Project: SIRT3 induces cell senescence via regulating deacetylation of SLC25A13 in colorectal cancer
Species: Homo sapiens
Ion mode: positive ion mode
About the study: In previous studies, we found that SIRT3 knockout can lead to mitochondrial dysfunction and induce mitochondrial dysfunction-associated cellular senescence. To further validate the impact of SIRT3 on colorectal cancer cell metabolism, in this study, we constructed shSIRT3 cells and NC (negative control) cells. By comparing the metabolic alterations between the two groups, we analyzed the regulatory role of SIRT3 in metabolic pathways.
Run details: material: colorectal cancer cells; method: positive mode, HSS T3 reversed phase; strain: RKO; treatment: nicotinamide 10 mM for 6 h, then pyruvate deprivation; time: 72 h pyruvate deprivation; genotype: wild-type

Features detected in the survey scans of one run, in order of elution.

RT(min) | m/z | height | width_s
8.01 | 238.5969 | 1.5e6 | 3
8.01 | 253.1172 | 1.4e6 | 5
8.01 | 291.1534 | 1.3e6 | 5
8.01 | 108.0808 | 1.3e6 | 4
8.01 | 305.0788 | 1.2e6 | 3
8.01 | 399.1855 | 1.2e6 | 4
8.01 | 213.1225 | 1.1e6 | 5
8.01 | 422.1205 | 1.0e6 | 5
8.01 | 438.1157 | 9.8e5 | 4
8.01 | 316.1488 | 9.3e5 | 3
8.01 | 244.1646 | 8.5e5 | 8
8.01 | 189.1133 | 7.4e5 | 5
8.01 | 221.6413 | 7.2e5 | 3
8.01 | 317.1329 | 6.8e5 | 3
8.01 | 264.1432 | 6.8e5 | 7
8.01 | 155.0809 | 6.4e5 | 4
8.01 | 329.1806 | 6.4e5 | 4
8.01 | 342.6002 | 6.4e5 | 4
8.01 | 336.0842 | 5.5e5 | 4
8.01 | 389.2015 | 3.4e5 | 5
8.02 | 132.1015 | 4.9e6 | 5
8.02 | 122.0962 | 4.1e6 | 4
8.02 | 297.1068 | 2.3e6 | 3
8.02 | 215.1381 | 2.0e6 | 5
8.02 | 566.1930 | 2.0e6 | 3
8.02 | 151.0959 | 1.8e6 | 3
8.02 | 272.0895 | 1.6e6 | 5
8.02 | 241.0737 | 1.5e6 | 5
8.02 | 423.1155 | 1.5e6 | 3
8.02 | 376.1696 | 1.4e6 | 13
8.02 | 460.1910 | 1.3e6 | 3
8.02 | 311.1226 | 1.3e6 | 4
8.02 | 294.1437 | 1.2e6 | 4
8.02 | 509.1524 | 1.1e6 | 4
8.02 | 614.2747 | 1.0e6 | 3
8.02 | 667.1664 | 8.4e5 | 4
8.02 | 357.2115 | 7.9e5 | 5
8.02 | 407.2268 | 7.7e5 | 3
8.02 | 481.1579 | 6.4e5 | 3
8.02 | 319.1486 | 4.8e5 | 5
8.04 | 84.0447 | 4.8e6 | 132
8.04 | 272.1592 | 4.5e6 | 4
8.04 | 144.0472 | 3.8e6 | 3
8.04 | 208.1324 | 3.2e6 | 3
8.04 | 172.0598 | 3.2e6 | 4
8.04 | 220.0629 | 2.9e6 | 3
8.04 | 533.1527 | 2.7e6 | 3
8.04 | 138.0908 | 2.3e6 | 3
8.04 | 485.3566 | 1.9e6 | 5
8.04 | 493.1938 | 1.3e6 | 4
8.04 | 322.1051 | 1.3e6 | 3
8.04 | 281.1119 | 1.2e6 | 4
8.04 | 267.1328 | 1.2e6 | 3
8.04 | 367.1958 | 1.2e6 | 5
8.04 | 332.1800 | 1.2e6 | 9
8.04 | 459.1699 | 1.1e6 | 3
8.04 | 362.1541 | 1.1e6 | 3
8.04 | 568.1357 | 1.0e6 | 4
8.04 | 390.1852 | 9.9e5 | 4
8.04 | 99.5124 | 8.9e5 | 5
8.04 | 316.2217 | 8.6e5 | 3
8.05 | 107.0490 | 4.3e6 | 3
8.05 | 378.1311 | 4.1e6 | 5
8.05 | 186.0753 | 2.8e6 | 4
8.05 | 259.0913 | 2.2e6 | 6
8.05 | 333.0897 | 2.2e6 | 4
8.05 | 281.1054 | 2.1e6 | 4
8.05 | 563.5526 | 2.1e6 | 3
8.05 | 408.1038 | 1.6e6 | 3
8.05 | 209.0911 | 1.4e6 | 3
8.05 | 286.6000 | 1.3e6 | 3
8.05 | 351.1203 | 1.0e6 | 5
8.05 | 451.1467 | 8.7e5 | 5
8.05 | 158.1171 | 8.5e5 | 4
8.05 | 316.1855 | 8.3e5 | 6
8.05 | 302.1697 | 6.4e5 | 4
8.07 | 280.1279 | 4.7e6 | 3
8.07 | 250.1273 | 3.3e6 | 3
8.07 | 378.0931 | 2.7e6 | 5
8.07 | 295.1275 | 2.7e6 | 3
8.07 | 154.0603 | 2.6e6 | 3
8.07 | 204.0859 | 2.5e6 | 5
8.07 | 283.0733 | 2.4e6 | 3
8.07 | 267.1075 | 2.0e6 | 3
8.07 | 279.0995 | 2.0e6 | 3
8.07 | 112.0504 | 2.0e6 | 4
8.07 | 204.1222 | 1.8e6 | 6
8.07 | 243.0964 | 1.0e6 | 3
8.07 | 325.1378 | 8.9e5 | 3
8.07 | 90.5261 | 8.8e5 | 113
8.07 | 264.0998 | 7.4e5 | 3
8.07 | 498.0154 | 7.0e5 | 3
8.07 | 279.1327 | 6.4e5 | 3
8.07 | 94.0653 | 5.0e5 | 14
8.08 | 384.1130 | 5.0e6 | 3
8.08 | 77.0388 | 4.2e6 | 3
8.08 | 93.0700 | 3.8e6 | 4
8.08 | 79.0545 | 3.3e6 | 4
8.08 | 219.1330 | 3.1e6 | 4
8.08 | 384.7702 | 2.4e6 | 4
